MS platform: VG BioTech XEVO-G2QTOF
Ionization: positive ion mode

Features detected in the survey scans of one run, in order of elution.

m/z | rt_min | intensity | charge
195.994 | 10.47 | 1.7e2 | -
91.504 | 10.47 | 2.1e2 | -
147.074 | 10.47 | 1.5e2 | -
132.529 | 10.47 | 1.2e2 | -
449.108 | 10.48 | 3.8e2 | -
131.534 | 10.48 | 2.8e2 | -
255.216 | 10.48 | 2.6e2 | -
188.955 | 10.48 | 1.7e2 | -
190.955 | 10.48 | 1.7e2 | -
178.990 | 10.48 | 1.5e2 | -
130.050 | 10.48 | 3.6e2 | -
141.985 | 10.48 | 1.8e2 | -
99.512 | 10.48 | 1.3e2 | -
143.957 | 10.48 | 1.2e2 | -
186.984 | 10.49 | 2.8e2 | -
112.519 | 10.49 | 3.2e2 | -
648.213 | 10.49 | 1.6e2 | -
140.996 | 10.49 | 1.5e2 | -
190.957 | 10.50 | 1.9e2 | -
449.120 | 10.50 | 2.5e2 | -
267.268 | 10.50 | 1.4e2 | -
147.079 | 10.51 | 1.3e2 | -
110.019 | 10.51 | 2.0e2 | -
130.046 | 10.51 | 1.4e2 | -
101.069 | 10.52 | 1.9e2 | -
163.039 | 10.53 | 4.7e2 | -
131.531 | 10.53 | 2.1e2 | -
224.990 | 10.53 | 1.2e2 | -
297.242 | 10.54 | 1.6e2 | -
355.094 | 10.54 | 1.4e2 | -
113.017 | 10.57 | 4.1e2 | -
182.965 | 10.57 | 2.2e2 | -
141.986 | 10.57 | 1.6e2 | -
160.982 | 10.57 | 1.5e2 | -
182.961 | 10.57 | 1.9e2 | -
223.997 | 10.57 | 1.5e2 | -
255.229 | 10.57 | 1.5e2 | -
173.132 | 10.57 | 1.3e2 | -
147.931 | 10.57 | 2.1e2 | -
449.102 | 10.58 | 2.8e2 | -
355.102 | 10.58 | 2.0e2 | -
281.250 | 10.58 | 1.4e2 | -
188.960 | 10.59 | 2.3e2 | -
284.915 | 10.59 | 2.3e2 | -
449.109 | 10.59 | 2.6e2 | -
267.274 | 10.59 | 2.3e2 | -
195.992 | 10.59 | 2.3e2 | -
153.125 | 10.59 | 1.2e2 | -
284.910 | 10.60 | 2.4e2 | -
101.069 | 10.60 | 1.9e2 | -
90.502 | 10.61 | 3.7e2 | -
182.960 | 10.61 | 2.7e2 | -
255.229 | 10.61 | 1.9e2 | -
158.963 | 10.62 | 1.6e2 | -
110.019 | 10.62 | 2.3e2 | -
267.264 | 10.62 | 1.6e2 | -
171.153 | 10.62 | 1.5e2 | -
178.996 | 10.62 | 1.4e2 | -
110.022 | 10.63 | 2.7e2 | -
91.501 | 10.63 | 1.8e2 | -
188.956 | 10.63 | 2.5e2 | -
182.964 | 10.65 | 2.2e2 | -
186.982 | 10.66 | 3.9e2 | -
101.070 | 10.66 | 2.2e2 | -
284.917 | 10.66 | 1.4e2 | -
160.099 | 10.66 | 1.4e2 | -
171.148 | 10.66 | 1.3e2 | -
113.017 | 10.67 | 3.5e2 | -
195.994 | 10.67 | 1.2e2 | -
91.503 | 10.68 | 4.0e2 | -
255.238 | 10.68 | 1.2e2 | -
223.988 | 10.68 | 4.1e2 | -
111.519 | 10.68 | 3.5e2 | -
131.534 | 10.68 | 2.7e2 | -
132.532 | 10.68 | 1.9e2 | -
142.126 | 10.70 | 1.5e2 | -
267.267 | 10.70 | 2.7e2 | -
91.500 | 10.70 | 2.6e2 | -
156.989 | 10.70 | 2.1e2 | -
140.995 | 10.70 | 1.9e2 | -
188.959 | 10.70 | 2.2e2 | -
85.075 | 10.70 | 1.3e2 | -
139.980 | 10.71 | 1.8e2 | -
195.998 | 10.71 | 1.7e2 | -
112.518 | 10.72 | 3.8e2 | -
91.502 | 10.74 | 3.9e2 | -
140.992 | 10.74 | 1.9e2 | -
140.999 | 10.74 | 1.7e2 | -
130.054 | 10.74 | 1.4e2 | -
113.015 | 10.75 | 4.0e2 | -
131.530 | 10.75 | 1.9e2 | -
99.513 | 10.75 | 1.5e2 | -
449.116 | 10.75 | 1.8e2 | -
224.169 | 10.75 | 1.3e2 | -
104.106 | 10.75 | 1.3e2 | -
171.148 | 10.76 | 1.9e2 | -
158.984 | 10.76 | 1.3e2 | -
156.993 | 10.76 | 1.5e2 | -
131.534 | 10.77 | 2.8e2 | -
90.510 | 10.77 | 2.0e2 | -
